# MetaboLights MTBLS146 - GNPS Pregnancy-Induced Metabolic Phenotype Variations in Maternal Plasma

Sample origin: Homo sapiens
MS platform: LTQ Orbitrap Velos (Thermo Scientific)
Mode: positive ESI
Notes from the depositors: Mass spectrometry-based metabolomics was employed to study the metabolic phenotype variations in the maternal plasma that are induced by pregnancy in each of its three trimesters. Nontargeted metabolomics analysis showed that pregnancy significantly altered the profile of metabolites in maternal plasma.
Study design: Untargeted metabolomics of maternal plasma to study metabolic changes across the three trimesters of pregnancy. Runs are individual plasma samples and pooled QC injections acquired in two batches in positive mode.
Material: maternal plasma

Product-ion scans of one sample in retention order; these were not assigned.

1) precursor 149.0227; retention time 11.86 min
n  m/z  intensidade
1  133.170  57
2  131.173  107
3  122.061  55
4  121.087  991
5  119.072  320
6  116.975  1000
7  107.098  304
8  106.113  44
9  105.103  63
10  85.060  74

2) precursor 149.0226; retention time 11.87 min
n  m/z  intensidade
1  145.032  58
2  131.133  100
3  121.997  28
4  121.059  808
5  119.073  387
6  118.021  23
7  116.976  1000
8  105.143  26
9  93.129  226
10  85.057  45

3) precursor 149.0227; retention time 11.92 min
n  m/z  intensidade
1  133.138  77
2  131.121  107
3  121.070  736
4  119.073  283
5  117.090  1000
6  115.087  14
7  105.074  41
8  93.130  173
9  85.041  17
10  57.088  13

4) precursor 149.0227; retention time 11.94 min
n  m/z  intensidade
1  144.955  40
2  131.173  113
3  128.971  22
4  122.061  70
5  121.058  900
6  119.085  326
7  117.065  1000
8  113.000  35
9  107.124  204
10  85.055  25

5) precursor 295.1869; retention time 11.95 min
n  m/z  intensidade
1  280.245  51
2  277.279  624
3  265.115  134
4  263.204  211
5  262.319  54
6  251.035  110
7  235.217  55
8  232.863  1000
9  223.103  56
10  183.042  506

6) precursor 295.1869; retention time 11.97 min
n  m/z  intensidade
1  277.232  733
2  267.311  71
3  265.134  160
4  263.168  201
5  259.215  80
6  251.130  91
7  249.208  91
8  232.895  1000
9  223.054  72
10  183.046  685

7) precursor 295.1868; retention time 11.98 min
n  m/z  intensidade
1  277.289  707
2  267.263  86
3  265.182  124
4  263.203  256
5  262.229  78
6  259.228  69
7  251.092  86
8  249.288  69
9  232.874  867
10  183.113  1000

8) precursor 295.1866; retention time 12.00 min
n  m/z  intensidade
1  277.264  371
2  265.228  102
3  264.177  37
4  263.190  159
5  251.003  59
6  249.241  35
7  245.306  33
8  232.973  654
9  218.882  43
10  183.091  1000

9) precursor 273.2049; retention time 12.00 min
n  m/z  intensidade
1  255.208  32
2  245.191  22
3  241.199  188
4  230.140  12
5  229.223  12
6  227.138  12
7  161.085  1000
8  143.107  784
9  129.108  61
10  111.060  42

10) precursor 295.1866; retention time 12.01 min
n  m/z  intensidade
1  277.323  308
2  267.314  79
3  265.129  66
4  264.120  35
5  263.122  92
6  259.298  61
7  253.255  27
8  238.273  29
9  232.923  530
10  183.094  1000

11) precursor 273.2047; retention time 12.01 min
n  m/z  intensidade
1  255.272  28
2  245.138  22
3  241.160  178
4  230.094  14
5  229.131  13
6  228.168  16
7  161.098  1000
8  143.084  779
9  129.148  72
10  111.080  37

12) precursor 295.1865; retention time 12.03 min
n  m/z  intensidade
1  280.296  32
2  277.213  243
3  265.112  65
4  264.202  39
5  263.307  112
6  253.318  39
7  233.881  54
8  233.005  436
9  211.150  39
10  183.046  1000

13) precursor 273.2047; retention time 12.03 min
n  m/z  intensidade
1  255.273  17
2  245.180  13
3  241.205  127
4  229.260  12
5  215.182  11
6  161.078  1000
7  143.054  647
8  129.066  58
9  111.061  27

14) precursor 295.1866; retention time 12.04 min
n  m/z  intensidade
1  277.266  315
2  265.154  71
3  264.179  55
4  263.140  113
5  251.065  64
6  235.210  46
7  234.039  41
8  232.923  585
9  211.243  42
10  183.055  1000

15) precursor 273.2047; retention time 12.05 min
n  m/z  intensidade
1  245.169  11
2  241.190  157
3  230.215  13
4  229.111  15
5  228.163  16
6  227.280  14
7  161.103  1000
8  143.057  680
9  129.106  55
10  111.143  34

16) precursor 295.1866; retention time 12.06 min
n  m/z  intensidade
1  287.058  45
2  280.263  50
3  277.263  340
4  265.077  75
5  262.756  73
6  251.002  83
7  232.926  705
8  219.130  44
9  183.056  1000
10  171.174  33

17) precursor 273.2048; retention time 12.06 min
n  m/z  intensidade
1  255.227  31
2  245.141  18
3  241.138  172
4  230.094  17
5  229.097  19
6  228.142  16
7  161.039  1000
8  143.057  783
9  129.079  75
10  111.142  41

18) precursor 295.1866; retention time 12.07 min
n  m/z  intensidade
1  280.192  45
2  277.251  215
3  265.165  100
4  263.160  151
5  252.013  44
6  250.977  42
7  245.266  72
8  233.919  43
9  232.924  629
10  183.047  1000

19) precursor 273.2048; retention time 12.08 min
n  m/z  intensidade
1  255.262  24
2  245.109  16
3  242.095  15
4  241.211  169
5  230.199  16
6  229.155  22
7  161.081  1000
8  143.089  758
9  129.087  58
10  111.138  45

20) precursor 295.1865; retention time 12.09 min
n  m/z  intensidade
1  277.309  289
2  267.259  62
3  265.189  73
4  264.231  115
5  263.075  126
6  249.215  41
7  237.177  38
8  232.895  686
9  219.124  46
10  183.043  1000

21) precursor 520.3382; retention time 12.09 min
n  m/z  intensidade
1  503.168  583
2  502.484  1000
3  443.392  18
4  258.258  17
5  185.191  21

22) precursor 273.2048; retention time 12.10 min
n  m/z  intensidade
1  263.877  18
2  255.313  25
3  245.257  21
4  241.188  151
5  229.182  20
6  227.241  22
7  161.103  1000
8  143.063  834
9  129.112  61
10  111.087  38

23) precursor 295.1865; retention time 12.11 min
n  m/z  intensidade
1  277.287  380
2  267.198  49
3  264.230  52
4  263.170  95
5  259.315  37
6  254.135  38
7  252.265  49
8  251.117  100
9  232.920  848
10  183.086  1000

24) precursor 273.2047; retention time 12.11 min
n  m/z  intensidade
1  255.265  26
2  245.087  23
3  243.166  20
4  241.120  152
5  235.949  19
6  230.151  22
7  229.109  23
8  161.105  1000
9  143.096  708
10  129.100  77

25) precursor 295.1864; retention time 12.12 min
n  m/z  intensidade
1  279.317  51
2  277.341  239
3  265.150  149
4  263.303  156
5  252.243  60
6  251.100  158
7  233.990  84
8  232.861  926
9  211.250  63
10  183.036  1000

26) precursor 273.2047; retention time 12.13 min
n  m/z  intensidade
1  255.323  35
2  241.208  152
3  235.772  21
4  230.151  18
5  228.214  27
6  227.258  29
7  161.093  1000
8  143.099  733
9  129.086  64
10  111.085  35

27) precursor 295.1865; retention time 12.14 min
n  m/z  intensidade
1  277.314  303
2  265.083  95
3  262.957  127
4  249.069  54
5  233.944  61
6  232.899  1000
7  225.206  37
8  219.020  42
9  211.228  39
10  183.098  868

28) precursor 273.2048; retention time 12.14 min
n  m/z  intensidade
1  255.316  30
2  245.069  29
3  241.185  160
4  229.159  18
5  228.136  24
6  215.087  26
7  161.075  1000
8  143.051  760
9  129.049  60
10  111.065  35

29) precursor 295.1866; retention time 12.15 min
n  m/z  intensidade
1  280.272  52
2  267.307  64
3  265.094  105
4  264.237  45
5  263.215  134
6  251.132  103
7  239.168  41
8  232.917  942
9  223.061  44
10  183.075  1000

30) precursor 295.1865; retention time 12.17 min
n  m/z  intensidade
1  286.773  48
2  280.268  59
3  279.197  125
4  277.307  361
5  266.993  73
6  263.208  230
7  252.202  50
8  251.168  101
9  232.876  999
10  183.051  1000

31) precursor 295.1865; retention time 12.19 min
n  m/z  intensidade
1  277.323  195
2  267.289  75
3  265.141  72
4  264.232  40
5  263.322  118
6  251.052  74
7  239.208  35
8  233.891  37
9  232.979  1000
10  183.098  756

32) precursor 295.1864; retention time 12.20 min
n  m/z  intensidade
1  280.181  51
2  277.334  309
3  267.261  71
4  265.064  110
5  263.234  207
6  251.069  166
7  249.258  46
8  232.876  792
9  222.955  43
10  183.062  1000

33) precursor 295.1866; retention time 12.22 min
n  m/z  intensidade
1  265.103  116
2  264.165  28
3  263.232  134
4  258.971  59
5  251.071  76
6  233.948  76
7  232.927  1000
8  225.281  24
9  218.893  26
10  183.046  747

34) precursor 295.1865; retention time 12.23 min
n  m/z  intensidade
1  280.308  45
2  277.190  283
3  265.188  138
4  263.242  120
5  251.160  102
6  249.217  41
7  233.833  59
8  232.857  1000
9  218.931  56
10  183.058  744

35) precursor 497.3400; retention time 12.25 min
n  m/z  intensidade
1  480.332  22
2  479.581  504
3  478.732  1000
4  419.447  10
5  258.283  14
6  185.192  43

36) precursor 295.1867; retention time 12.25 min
n  m/z  intensidade
1  277.343  168
2  267.229  82
3  265.147  137
4  264.273  53
5  263.281  118
6  251.032  54
7  250.271  36
8  233.921  38
9  232.934  1000
10  183.062  379

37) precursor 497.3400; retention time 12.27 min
n  m/z  intensidade
1  479.617  620
2  478.683  1000
3  185.119  35
4  184.335  845

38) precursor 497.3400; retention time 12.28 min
n  m/z  intensidade
1  478.674  1000
2  185.123  39

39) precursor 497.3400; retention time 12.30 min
n  m/z  intensidade
1  479.954  51
2  479.331  1000
3  419.359  12
4  258.192  25
5  185.081  109

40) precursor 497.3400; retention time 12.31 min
n  m/z  intensidade
1  479.568  598
2  478.684  1000
3  258.254  11
4  185.144  44

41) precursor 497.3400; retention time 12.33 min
n  m/z  intensidade
1  479.418  257
2  478.657  1000
3  185.091  33

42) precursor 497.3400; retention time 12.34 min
n  m/z  intensidade
1  480.298  15
2  479.517  570
3  478.679  1000
4  258.232  10
5  185.138  42

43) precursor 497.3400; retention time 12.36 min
n  m/z  intensidade
1  479.386  278
2  478.659  1000
3  185.097  33

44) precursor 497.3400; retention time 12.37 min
n  m/z  intensidade
1  479.579  592
2  478.657  1000
3  258.210  11
4  185.126  43

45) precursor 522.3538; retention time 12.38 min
n  m/z  intensidade
1  504.987  701
2  504.369  1000
3  445.310  17
4  339.376  13
5  258.177  13
6  185.077  18

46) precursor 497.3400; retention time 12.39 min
n  m/z  intensidade
1  480.064  38
2  479.329  1000
3  419.386  15
4  258.187  20
5  185.072  111

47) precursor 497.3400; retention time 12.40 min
n  m/z  intensidade
1  480.336  19
2  478.692  1000
3  258.294  13
4  185.195  43

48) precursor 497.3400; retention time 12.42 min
n  m/z  intensidade
1  478.686  1000
2  419.510  10
3  258.305  11
4  185.192  35

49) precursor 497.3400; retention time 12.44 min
n  m/z  intensidade
1  479.549  1000
2  419.392  11
3  258.176  14
4  185.107  54

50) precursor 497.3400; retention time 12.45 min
n  m/z  intensidade
1  479.441  376
2  478.691  1000
3  185.099  32

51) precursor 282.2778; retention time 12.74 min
n  m/z  intensidade
1  265.326  1000
2  247.301  799
3  191.192  47
4  184.203  43
5  177.210  61
6  163.166  85
7  151.182  43
8  149.142  101
9  135.171  82
10  128.171  47

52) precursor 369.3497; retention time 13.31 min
n  m/z  intensidade
1  287.342  614
2  259.294  654
3  257.306  679
4  243.255  1000
5  233.250  717
6  203.187  524
7  189.166  600
8  161.131  824
9  147.125  607
10  135.137  674

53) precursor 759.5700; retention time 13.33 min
n  m/z  intensidade
1  576.538  120
2  575.548  257
3  521.368  71
4  520.377  171
5  503.380  239
6  502.376  669
7  497.389  322
8  496.407  1000
9  479.403  114
10  478.422  381

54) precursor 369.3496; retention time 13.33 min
n  m/z  intensidade
1  287.355  695
2  257.305  675
3  243.243  1000
4  233.253  674
5  215.205  542
6  203.222  517
7  189.175  559
8  161.133  905
9  147.158  594
10  135.149  663

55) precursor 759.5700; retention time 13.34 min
n  m/z  intensidade
1  576.545  129
2  575.558  269
3  521.383  83
4  520.371  194
5  503.374  266
6  502.377  732
7  497.392  325
8  496.396  1000
9  479.397  149
10  478.414  425

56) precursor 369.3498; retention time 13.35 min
n  m/z  intensidade
1  259.305  679
2  257.294  628
3  243.256  1000
4  233.243  769
5  215.204  527
6  203.178  559
7  189.153  508
8  161.140  914
9  147.129  588
10  135.138  700

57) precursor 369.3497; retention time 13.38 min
n  m/z  intensidade
1  287.299  613
2  259.280  663
3  257.229  649
4  243.229  1000
5  233.244  635
6  203.152  544
7  189.155  561
8  161.150  896
9  147.109  569
10  135.121  625

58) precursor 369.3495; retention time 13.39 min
n  m/z  intensidade
1  259.285  658
2  257.270  578
3  243.251  1000
4  233.232  724
5  215.188  465
6  203.207  519
7  189.151  526
8  161.133  839
9  147.150  607
10  135.153  635

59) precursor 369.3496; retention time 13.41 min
n  m/z  intensidade
1  287.335  675
2  259.323  634
3  257.273  681
4  243.287  1000
5  233.292  689
6  203.192  572
7  189.177  552
8  161.166  863
9  147.132  574
10  135.166  635

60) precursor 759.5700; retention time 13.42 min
n  m/z  intensidade
1  576.564  118
2  575.579  248
3  521.340  78
4  520.369  178
5  503.374  269
6  502.406  676
7  497.389  354
8  496.376  1000
9  479.409  128
10  478.411  384

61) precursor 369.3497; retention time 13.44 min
n  m/z  intensidade
1  287.343  537
2  259.320  569
3  257.272  666
4  243.259  1000
5  233.272  651
6  203.173  481
7  189.145  626
8  161.152  808
9  147.147  556
10  135.138  573

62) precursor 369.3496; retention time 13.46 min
n  m/z  intensidade
1  287.337  579
2  259.300  672
3  257.268  564
4  243.291  1000
5  233.269  631
6  203.174  559
7  189.156  546
8  161.174  840
9  147.158  518
10  135.149  507

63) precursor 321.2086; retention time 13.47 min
n  m/z  intensidade
1  319.333  553
2  223.142  640
3  193.143  1000
4  191.110  490
5  137.092  442
6  121.072  429
7  119.035  521
8  109.126  403
9  107.072  519
10  105.042  614

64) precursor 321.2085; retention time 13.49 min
n  m/z  intensidade
1  319.315  740
2  223.124  791
3  193.120  1000
4  191.114  609
5  137.043  672
6  135.098  562
7  133.035  617
8  119.048  704
9  109.075  581
10  105.020  663

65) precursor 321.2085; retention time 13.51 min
n  m/z  intensidade
1  319.235  513
2  223.107  656
3  193.093  1000
4  191.067  467
5  179.062  416
6  133.013  425
7  119.074  513
8  109.064  450
9  107.025  439
10  105.058  606

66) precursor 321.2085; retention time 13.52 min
n  m/z  intensidade
1  319.289  531
2  303.338  393
3  223.101  609
4  193.080  1000
5  191.126  607
6  137.062  441
7  119.017  411
8  109.089  387
9  107.039  431
10  105.020  476

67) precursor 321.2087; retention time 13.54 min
n  m/z  intensidade
1  319.329  555
2  223.112  760
3  193.091  1000
4  191.120  601
5  137.086  567
6  135.072  465
7  133.089  512
8  119.064  600
9  107.082  526
10  105.032  718

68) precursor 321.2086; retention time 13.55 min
n  m/z  intensidade
1  223.129  792
2  193.073  1000
3  191.049  654
4  137.072  568
5  133.045  483
6  121.030  635
7  119.018  716
8  109.056  539
9  107.014  555
10  105.046  660

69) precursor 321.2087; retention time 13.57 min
n  m/z  intensidade
1  319.263  621
2  289.113  556
3  223.124  710
4  193.088  1000
5  191.110  690
6  133.064  619
7  119.053  624
8  109.090  576
9  107.067  605
10  105.072  732

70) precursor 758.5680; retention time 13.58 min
n  m/z  intensidade
1  576.544  95
2  575.544  217
3  521.328  61
4  520.346  190
5  503.345  237
6  502.354  750
7  497.376  305
8  496.361  1000
9  479.379  130
10  478.379  374

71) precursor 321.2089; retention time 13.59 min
n  m/z  intensidade
1  319.259  457
2  223.097  638
3  193.080  1000
4  191.053  410
5  137.091  426
6  121.067  406
7  119.056  490
8  109.050  447
9  107.061  445
10  105.046  509

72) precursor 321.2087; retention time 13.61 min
n  m/z  intensidade
1  319.282  494
2  223.121  632
3  193.099  1000
4  191.101  482
5  137.150  449
6  133.054  493
7  119.059  542
8  109.079  498
9  107.025  472
10  105.038  576

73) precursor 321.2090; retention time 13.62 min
n  m/z  intensidade
1  319.336  569
2  303.322  619
3  223.151  724
4  193.111  1000
5  135.084  464
6  133.066  467
7  119.029  529
8  109.050  445
9  107.039  514
10  105.082  548

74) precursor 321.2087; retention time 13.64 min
n  m/z  intensidade
1  223.109  742
2  193.099  1000
3  191.094  523
4  179.083  525
5  137.124  505
6  133.061  513
7  121.043  523
8  119.029  522
9  107.034  475
10  105.032  562

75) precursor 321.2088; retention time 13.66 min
n  m/z  intensidade
1  303.329  531
2  223.179  595
3  193.120  1000
4  191.216  591
5  137.098  581
6  133.077  549
7  119.099  597
8  109.104  461
9  107.097  514
10  105.079  772

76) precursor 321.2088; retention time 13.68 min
n  m/z  intensidade
1  303.354  484
2  223.169  655
3  193.111  1000
4  191.111  579
5  179.135  479
6  135.082  473
7  133.053  509
8  119.061  570
9  109.085  475
10  105.055  652

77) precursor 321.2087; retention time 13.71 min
n  m/z  intensidade
1  319.323  637
2  303.359  550
3  223.219  674
4  193.138  1000
5  191.114  560
6  137.094  535
7  121.099  503
8  119.049  556
9  107.077  591
10  105.047  630

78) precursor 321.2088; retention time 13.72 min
n  m/z  intensidade
1  319.320  564
2  223.118  737
3  193.134  1000
4  191.095  609
5  137.070  525
6  133.052  463
7  119.061  696
8  109.088  493
9  107.052  567
10  105.024  666

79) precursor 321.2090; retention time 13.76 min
n  m/z  intensidade
1  319.280  527
2  289.128  484
3  223.128  815
4  193.122  1000
5  191.092  596
6  133.057  488
7  121.049  495
8  119.044  563
9  107.029  476
10  105.066  560

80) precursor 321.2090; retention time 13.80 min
n  m/z  intensidade
1  319.297  484
2  303.305  534
3  223.137  633
4  193.155  1000
5  137.088  579
6  135.102  483
7  119.062  571
8  109.103  507
9  107.065  526
10  105.054  633

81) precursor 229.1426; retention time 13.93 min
n  m/z  intensidade
1  211.146  1000
2  201.064  62
3  199.129  95
4  197.068  94
5  193.232  95
6  187.125  85
7  173.118  38
8  147.065  479
9  129.100  416
10  111.084  70

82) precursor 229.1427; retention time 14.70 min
n  m/z  intensidade
1  211.114  1000
2  201.045  42
3  199.031  58
4  196.998  93
5  193.169  98
6  187.112  33
7  147.056  456
8  141.158  43
9  129.101  366
10  111.063  76

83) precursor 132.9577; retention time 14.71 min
n  m/z  intensidade
1  118.940  20
2  115.053  26
3  105.133  67
4  103.055  22
5  101.002  902
6  91.101  27
7  89.970  40
8  89.003  1000
9  88.046  62
10  87.037  126

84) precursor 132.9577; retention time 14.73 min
n  m/z  intensidade
1  119.050  19
2  105.047  109
3  103.123  18
4  101.003  909
5  91.120  19
6  90.051  33
7  88.945  1000
8  88.102  64
9  87.026  98
10  86.101  68

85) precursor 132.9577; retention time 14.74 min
n  m/z  intensidade
1  119.042  28
2  105.057  111
3  103.064  35
4  101.005  757
5  91.119  26
6  89.941  20
7  88.950  1000
8  88.081  49
9  87.022  107
10  86.080  48

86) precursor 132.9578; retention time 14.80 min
n  m/z  intensidade
1  119.034  19
2  115.125  21
3  105.059  87
4  101.034  873
5  91.109  28
6  89.981  29
7  88.959  1000
8  88.103  47
9  87.115  106
10  86.116  56

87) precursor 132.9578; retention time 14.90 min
n  m/z  intensidade
1  119.108  16
2  115.059  25
3  105.043  101
4  102.973  26
5  100.993  718
6  97.099  14
7  89.915  24
8  88.946  1000
9  88.068  42
10  87.000  82

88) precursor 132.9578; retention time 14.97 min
n  m/z  intensidade
1  119.103  12
2  116.114  12
3  115.103  19
4  103.039  40
5  101.016  768
6  91.107  23
7  90.096  32
8  88.975  1000
9  88.052  47
10  87.000  108

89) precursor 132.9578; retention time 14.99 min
n  m/z  intensidade
1  119.061  24
2  115.060  19
3  105.110  94
4  103.083  15
5  101.025  735
6  90.100  20
7  89.012  1000
8  88.119  61
9  87.122  121
10  86.098  42

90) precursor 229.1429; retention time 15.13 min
n  m/z  intensidade
1  211.110  1000
2  198.977  55
3  197.037  79
4  193.100  98
5  185.021  38
6  147.058  467
7  141.146  36
8  129.100  398
9  111.072  66
10  83.088  54

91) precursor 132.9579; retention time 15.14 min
n  m/z  intensidade
1  119.084  25
2  115.111  29
3  105.026  82
4  103.113  25
5  101.028  785
6  97.133  11
7  90.040  22
8  88.952  1000
9  88.033  43
10  87.101  106

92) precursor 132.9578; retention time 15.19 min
n  m/z  intensidade
1  118.923  23
2  105.014  62
3  103.051  21
4  101.933  13
5  101.009  720
6  91.105  26
7  89.971  23
8  88.969  1000
9  88.117  31
10  87.040  106

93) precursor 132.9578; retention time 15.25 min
n  m/z  intensidade
1  119.053  26
2  115.110  18
3  105.042  84
4  102.986  20
5  101.034  728
6  97.027  17
7  90.036  26
8  88.955  1000
9  88.072  55
10  87.106  103

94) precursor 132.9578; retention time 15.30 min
n  m/z  intensidade
1  118.991  28
2  103.096  20
3  101.048  712
4  97.106  18
5  90.115  33
6  88.965  1000
7  87.065  108

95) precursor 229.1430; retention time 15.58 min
n  m/z  intensidade
1  211.137  1000
2  201.124  25
3  199.031  43
4  197.020  76
5  185.032  23
6  173.225  26
7  147.058  455
8  141.143  45
9  129.102  418
10  101.117  24

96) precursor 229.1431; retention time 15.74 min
n  m/z  intensidade
1  211.118  1000
2  201.147  28
3  199.027  62
4  197.027  85
5  193.157  114
6  173.159  28
7  147.077  480
8  141.102  44
9  129.100  393
10  111.082  82

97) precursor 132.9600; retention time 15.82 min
n  m/z  intensidade
1  118.949  29
2  115.102  20
3  105.040  62
4  101.039  463
5  91.116  22
6  89.951  24
7  88.995  1000
8  88.039  31
9  87.071  101

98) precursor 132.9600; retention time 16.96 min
n  m/z  intensidade
1  119.145  11
2  115.059  28
3  102.956  13
4  101.071  328
5  100.139  10
6  91.091  14
7  90.040  19
8  88.998  1000
9  88.026  34

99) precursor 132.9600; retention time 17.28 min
n  m/z  intensidade
1  119.040  10
2  116.090  11
3  115.007  19
4  105.092  35
5  103.006  13
6  101.021  293
7  90.045  21
8  88.959  1000
9  88.027  25
10  87.058  107

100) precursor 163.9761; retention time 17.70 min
n  m/z  intensidade
1  149.971  18
2  135.973  28
3  135.046  34
4  133.969  494
5  133.092  22
6  131.934  1000
7  131.072  18
8  119.085  20
9  117.971  202
10  104.083  19
